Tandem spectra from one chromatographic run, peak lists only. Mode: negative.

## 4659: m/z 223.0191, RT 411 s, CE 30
mz  RelativeIntensity (%)
96.515  3
131.456  3
141.015  100
191.296  4
194.609  4

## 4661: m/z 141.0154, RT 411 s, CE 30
mz  RelativeIntensity (%)
85.808  81
92.343  88
117.680  100
124.838  95

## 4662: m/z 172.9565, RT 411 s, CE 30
mz  RelativeIntensity (%)
154.946  100
172.956  21

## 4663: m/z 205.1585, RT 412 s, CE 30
mz  RelativeIntensity (%)
85.115  1
156.157  1
205.159  100

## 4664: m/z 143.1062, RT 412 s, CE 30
mz  RelativeIntensity (%)
134.024  23
143.106  100

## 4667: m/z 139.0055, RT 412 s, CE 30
mz  RelativeIntensity (%)
78.540  4
88.578  4
93.696  5
96.959  100
127.096  5
139.005  32

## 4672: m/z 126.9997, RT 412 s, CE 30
mz  RelativeIntensity (%)
71.589  100
87.886  92

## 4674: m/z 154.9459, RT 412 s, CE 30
mz  RelativeIntensity (%)
72.991  6
81.047  2
154.946  100

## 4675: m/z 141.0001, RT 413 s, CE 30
mz  RelativeIntensity (%)
85.614  100
87.839  83
91.682  88
97.983  80
113.057  79

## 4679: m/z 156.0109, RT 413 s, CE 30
mz  RelativeIntensity (%)
78.972  1
79.980  2
92.049  48
156.011  100

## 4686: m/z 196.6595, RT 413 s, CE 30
mz  RelativeIntensity (%)
154.946  100
176.927  96
178.924  46

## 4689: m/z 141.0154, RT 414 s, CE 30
mz  RelativeIntensity (%)
108.112  88
122.081  100

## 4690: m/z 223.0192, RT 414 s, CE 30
mz  RelativeIntensity (%)
128.968  4
141.015  100
194.982  4
201.224  6
201.243  4

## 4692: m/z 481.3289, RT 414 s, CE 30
mz  RelativeIntensity (%)
88.427  68
137.372  64
203.081  100
217.425  72
227.059  66
312.343  77
405.581  74

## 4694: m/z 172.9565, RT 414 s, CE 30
mz  RelativeIntensity (%)
154.946  100
172.956  20

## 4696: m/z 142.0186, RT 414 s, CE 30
mz  RelativeIntensity (%)
87.616  91
92.045  100

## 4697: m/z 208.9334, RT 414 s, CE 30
mz  RelativeIntensity (%)
84.982  12
127.000  100
141.015  23
191.054  16

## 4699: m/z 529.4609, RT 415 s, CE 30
mz  RelativeIntensity (%)
469.211  1
529.461  100

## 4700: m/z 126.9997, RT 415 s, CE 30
mz  RelativeIntensity (%)
107.791  100

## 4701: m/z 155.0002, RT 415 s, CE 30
mz  RelativeIntensity (%)
72.991  100
81.767  52
89.197  53
95.636  67

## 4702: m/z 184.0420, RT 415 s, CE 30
mz  RelativeIntensity (%)
76.968  8
94.979  2
166.031  11
182.026  3
184.042  100

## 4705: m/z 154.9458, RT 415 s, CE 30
mz  RelativeIntensity (%)
72.991  5
154.946  100

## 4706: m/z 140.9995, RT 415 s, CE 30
mz  RelativeIntensity (%)
88.512  100
97.617  100

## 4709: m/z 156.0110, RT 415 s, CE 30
mz  RelativeIntensity (%)
78.972  1
79.979  3
92.049  45
156.011  100

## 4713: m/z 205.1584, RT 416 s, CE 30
mz  RelativeIntensity (%)
117.042  2
201.243  2
205.159  100

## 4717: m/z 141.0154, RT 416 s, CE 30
mz  RelativeIntensity (%)
82.250  100
94.430  77
97.327  83
121.643  81
126.634  96
132.223  86

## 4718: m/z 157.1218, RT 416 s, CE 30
mz  RelativeIntensity (%)
72.876  2
75.007  11
93.052  5
98.938  15
107.097  2
113.095  3
113.925  73
157.122  100

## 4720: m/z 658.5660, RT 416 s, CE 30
mz  RelativeIntensity (%)
91.003  88
123.112  91
167.839  78
203.072  95
428.511  85
504.734  100
622.076  82
636.708  92

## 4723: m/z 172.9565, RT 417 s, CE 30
mz  RelativeIntensity (%)
154.946  100
172.956  21

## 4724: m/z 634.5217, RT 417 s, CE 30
mz  RelativeIntensity (%)
124.056  85
370.755  87
460.006  100
623.861  93

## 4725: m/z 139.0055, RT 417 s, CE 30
mz  RelativeIntensity (%)
88.510  4
91.251  3
96.959  100
110.418  4
124.762  4
139.006  29

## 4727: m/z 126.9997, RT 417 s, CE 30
mz  RelativeIntensity (%)
108.273  100

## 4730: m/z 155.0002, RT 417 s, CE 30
mz  RelativeIntensity (%)
70.558  22
72.731  20
72.992  100
80.521  20
93.590  20

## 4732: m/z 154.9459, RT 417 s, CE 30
mz  RelativeIntensity (%)
72.991  7
90.322  2
104.878  1
137.316  1
154.946  100

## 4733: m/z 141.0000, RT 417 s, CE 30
mz  RelativeIntensity (%)
72.662  90
130.112  100

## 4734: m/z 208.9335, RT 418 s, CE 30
mz  RelativeIntensity (%)
96.028  10
127.000  100
154.946  8
172.956  9
200.887  9

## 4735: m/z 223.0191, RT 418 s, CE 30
mz  RelativeIntensity (%)
141.015  100
181.171  4

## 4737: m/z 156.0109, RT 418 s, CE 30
mz  RelativeIntensity (%)
78.972  2
79.979  2
92.049  47
156.011  100

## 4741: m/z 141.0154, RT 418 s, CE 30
mz  RelativeIntensity (%)
124.469  83
130.740  100

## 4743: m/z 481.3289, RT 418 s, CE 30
mz  RelativeIntensity (%)
313.797  74
391.231  100
427.412  72
438.999  62

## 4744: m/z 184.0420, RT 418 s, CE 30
mz  RelativeIntensity (%)
76.969  4
94.979  3
166.031  12
182.027  2
184.042  100

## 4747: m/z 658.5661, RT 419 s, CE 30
mz  RelativeIntensity (%)
158.818  72
201.231  100
332.182  81
549.087  89

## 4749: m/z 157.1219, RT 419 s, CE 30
mz  RelativeIntensity (%)
75.007  10
89.023  4
93.052  6
96.976  3
98.938  13
113.096  4
113.925  72
157.122  100

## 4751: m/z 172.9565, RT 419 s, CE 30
mz  RelativeIntensity (%)
154.946  100
172.956  20

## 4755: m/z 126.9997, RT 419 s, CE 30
mz  RelativeIntensity (%)
78.582  100
82.318  85
89.055  85
105.357  90

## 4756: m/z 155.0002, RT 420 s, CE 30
mz  RelativeIntensity (%)
72.991  100
76.099  22
130.918  24

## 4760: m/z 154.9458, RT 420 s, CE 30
mz  RelativeIntensity (%)
72.991  6
134.973  1
145.954  1
154.946  100

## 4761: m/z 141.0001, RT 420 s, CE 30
mz  RelativeIntensity (%)
72.956  97
73.595  100
74.448  95
75.144  94
81.209  98

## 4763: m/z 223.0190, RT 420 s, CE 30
mz  RelativeIntensity (%)
99.005  3
116.154  3
121.042  3
141.015  100
182.927  4
203.064  4

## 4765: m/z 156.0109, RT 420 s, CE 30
mz  RelativeIntensity (%)
78.972  1
79.979  2
92.049  47
156.011  100

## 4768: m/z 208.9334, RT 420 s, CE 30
mz  RelativeIntensity (%)
85.931  9
91.883  11
127.000  100
154.946  11

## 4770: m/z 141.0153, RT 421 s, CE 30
mz  RelativeIntensity (%)
70.925  70
75.886  78
77.902  79
83.110  84
86.074  81
97.036  88
107.062  87
118.849  100
124.977  81
138.077  83

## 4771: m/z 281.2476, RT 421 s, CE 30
mz  RelativeIntensity (%)
202.336  1
281.248  100

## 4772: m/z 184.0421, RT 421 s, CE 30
mz  RelativeIntensity (%)
75.106  2
76.968  4
94.979  2
166.032  10
184.042  100

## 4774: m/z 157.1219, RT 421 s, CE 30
mz  RelativeIntensity (%)
75.007  13
89.023  3
93.053  5
95.872  2
98.938  12
111.080  2
113.925  61
114.933  3
148.903  3
157.122  100

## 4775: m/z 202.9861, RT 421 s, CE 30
mz  RelativeIntensity (%)
132.981  8
160.975  51
174.202  4
174.991  100
202.987  30

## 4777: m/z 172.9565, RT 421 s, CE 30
mz  RelativeIntensity (%)
154.946  100
172.956  19

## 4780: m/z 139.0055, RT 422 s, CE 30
mz  RelativeIntensity (%)
72.280  4
78.828  5
96.959  100
139.006  22

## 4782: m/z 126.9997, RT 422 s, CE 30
mz  RelativeIntensity (%)
122.360  100

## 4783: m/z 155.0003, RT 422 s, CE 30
mz  RelativeIntensity (%)
72.991  100
73.041  22
87.130  26
109.269  24
127.659  23
145.351  27

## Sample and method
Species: Homo sapiens
Acquired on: Thermo Q Exactive Plus Orbitrap
Material: jejunum lumen supernatant
Time: time point 11
Method: CSH, negative mode
Sample: factor: Time point 11
Project: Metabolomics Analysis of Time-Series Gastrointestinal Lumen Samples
